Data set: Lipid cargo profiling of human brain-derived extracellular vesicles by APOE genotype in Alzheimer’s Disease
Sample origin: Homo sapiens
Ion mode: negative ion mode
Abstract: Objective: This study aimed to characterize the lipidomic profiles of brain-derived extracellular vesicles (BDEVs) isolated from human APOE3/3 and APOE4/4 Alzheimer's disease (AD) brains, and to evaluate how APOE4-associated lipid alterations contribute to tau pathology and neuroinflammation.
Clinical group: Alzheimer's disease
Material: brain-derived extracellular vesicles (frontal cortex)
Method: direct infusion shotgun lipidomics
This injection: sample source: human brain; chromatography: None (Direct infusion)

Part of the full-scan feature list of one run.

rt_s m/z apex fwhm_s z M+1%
219 745.559 1.3e5 3 - -
219 934.666 1.3e5 2 - -
219 879.608 1.2e5 3 - -
219 769.503 1.2e5 4 - -
219 901.546 1.2e5 2 - -
219 772.551 1.2e5 2 - -
219 877.674 1.1e5 3 - -
219 775.533 1.1e5 4 - -
219 740.538 1.1e5 2 - -
219 814.526 1.1e5 3 - -
219 875.678 1.1e5 3 - -
219 697.411 1.0e5 3 - -
219 844.534 9.7e4 4 - -
219 754.516 9.2e4 4 - -
219 911.566 9.0e4 3 - -
219 881.519 8.8e4 2 - -
219 744.518 8.6e4 2 - -
219 784.510 8.3e4 4 - -
219 867.595 8.1e4 3 - -
219 769.520 8.0e4 2 - -
219 854.521 7.7e4 5 - -
219 731.451 7.7e4 4 - -
219 630.551 7.3e4 2 - -
219 845.630 7.2e4 2 - -
219 585.435 7.1e4 4 - -
219 818.583 7.1e4 3 - -
219 787.569 6.8e4 7 - -
219 863.613 6.4e4 9 - -
219 808.511 6.4e4 2 - -
219 804.539 6.0e4 5 - -
219 574.488 6.0e4 14 - -
219 850.635 5.8e4 4 - -
219 842.549 5.8e4 8 - -
219 700.988 5.8e4 5 - -
219 648.391 5.7e4 8 - -
219 851.659 5.7e4 8 - -
219 902.841 5.5e4 5 - -
219 627.339 5.4e4 11 - -
219 707.432 5.3e4 5 - -
220 772.535 3.8e4 4 - -
220 649.902 3.2e4 5 - -
220 860.675 3.1e4 5 - -
221 677.492 3.7e4 4 - -
221 740.482 2.7e4 3 - -
222 773.553 2.4e4 4 - -
225 762.507 5.6e4 5 - -
225 585.328 4.5e4 5 - -
225 781.572 3.6e4 4 - -
225 621.305 3.5e4 4 - -
225 742.959 3.2e4 4 - -
226 856.499 6.9e4 4 - -
226 594.342 5.8e4 4 - -
226 919.839 3.9e4 5 - -
226 795.572 3.7e4 5 - -
226 657.561 4.7e4 9 - -
227 847.553 1.3e5 3 - -
227 806.532 1.1e5 4 - -
227 736.989 9.5e4 4 - -
227 711.479 9.5e4 5 - -
227 837.585 9.0e4 6 - -
227 795.519 8.7e4 5 - -
227 808.511 7.4e4 6 - -
227 854.502 7.2e4 7 - -
227 845.611 7.0e4 5 - -
227 821.857 6.8e4 4 - -
227 752.534 6.2e4 6 - -
227 954.843 6.1e4 13 - -
227 858.625 5.9e4 11 - -
227 597.429 5.7e4 6 - -
227 574.497 5.0e4 12 - -
227 745.503 1.3e5 4 1 50
227 740.538 1.2e5 4 - -
227 899.530 7.8e4 6 - -
227 561.356 6.7e4 16 - -
227 792.938 5.8e4 6 - -
227 782.567 5.8e4 3 - -
227 971.944 5.7e4 7 - -
227 807.503 5.6e4 2 - -
227 871.517 5.5e4 6 - -
227 700.602 3.9e4 7 - -
228 809.517 1.4e5 5 - -
228 866.592 1.3e5 6 - -
228 832.550 1.3e5 4 1 48
228 619.416 1.3e5 4 2 67
228 776.556 1.3e5 4 - -
228 780.569 1.3e5 3 - -
228 723.497 1.2e5 5 - -
228 674.485 1.2e5 4 - -
228 792.554 1.2e5 4 - -
228 754.538 1.2e5 4 - -
228 658.239 1.2e5 3 - -
228 713.996 1.2e5 4 2 72
228 745.558 1.1e5 3 - -
228 772.551 1.1e5 4 - -
228 794.568 1.1e5 5 - -
228 882.513 1.1e5 7 - -
228 636.352 1.1e5 3 - -
228 757.503 1.0e5 4 - -
228 649.401 9.8e4 7 - -
228 778.539 9.7e4 3 - -
228 703.520 9.6e4 5 - -
228 898.509 9.3e4 6 - -
228 748.501 9.3e4 4 - -
228 585.434 9.0e4 2 - -
228 697.411 8.9e4 4 - -
228 873.679 8.8e4 8 - -
228 915.643 8.8e4 8 - -
228 622.372 8.5e4 5 - -
228 863.639 8.1e4 5 - -
228 826.560 8.0e4 5 - -
228 877.509 7.5e4 2 - -
228 842.628 7.4e4 10 - -
228 728.525 7.1e4 6 - -
228 798.530 7.1e4 6 - -
228 916.521 7.0e4 13 - -
228 669.579 6.6e4 5 - -
228 868.534 6.6e4 3 - -
228 950.534 6.6e4 4 - -
228 763.526 6.4e4 5 - -
228 844.948 6.0e4 10 - -
228 715.571 6.0e4 4 - -
228 583.291 5.8e4 4 - -
228 763.570 5.8e4 9 - -
228 804.515 5.8e4 6 - -
228 871.951 5.7e4 8 - -
228 709.443 5.6e4 3 - -
228 741.472 5.4e4 14 - -
228 765.527 5.4e4 5 - -
228 886.509 5.2e4 3 - -
228 751.529 1.3e5 5 - -
228 887.611 1.3e5 4 - -
228 721.503 1.2e5 4 - -
228 844.609 1.2e5 5 - -
228 822.634 1.2e5 5 - -
228 862.609 1.1e5 5 1 51
228 812.509 1.1e5 6 - -
228 717.528 1.1e5 6 - -
228 875.677 1.1e5 6 - -
228 843.595 1.1e5 5 - -
228 819.518 1.0e5 5 - -
228 596.357 9.5e4 6 - -
228 965.562 8.5e4 4 - -
228 935.670 8.0e4 5 - -
228 727.474 7.6e4 11 - -
228 631.508 7.5e4 6 - -
228 752.558 7.3e4 7 - -
228 819.535 7.3e4 5 - -
228 729.564 7.1e4 6 - -
228 644.558 6.8e4 6 - -
228 614.528 6.8e4 8 - -
228 711.626 6.6e4 8 - -
228 902.936 6.6e4 9 - -
228 661.547 5.5e4 5 - -
231 930.636 3.2e4 4 - -
231 909.874 3.7e4 4 - -
232 984.827 4.8e4 4 - -
232 752.850 3.9e4 4 - -
232 774.965 5.5e4 4 - -
232 853.508 4.5e4 10 - -
232 958.922 4.2e4 5 - -
232 919.839 3.9e4 7 - -
232 560.330 3.9e4 3 - -
233 599.321 5.3e4 6 - -
233 756.518 4.1e4 4 - -
234 854.502 6.3e4 4 - -
234 762.506 4.6e4 5 - -
234 779.520 4.2e4 4 - -
234 799.564 6.6e4 8 - -
234 765.526 5.3e4 3 - -
234 657.505 5.0e4 5 - -
234 844.537 4.9e4 3 - -
234 892.533 4.9e4 4 - -
234 865.503 4.8e4 4 - -
234 867.595 4.7e4 5 - -
234 752.534 4.3e4 3 - -
234 860.675 4.3e4 6 - -
234 583.291 3.9e4 5 - -
235 810.493 4.4e4 7 - -
235 927.938 3.1e4 9 - -
237 876.877 3.8e4 3 - -
239 902.840 3.4e4 4 - -
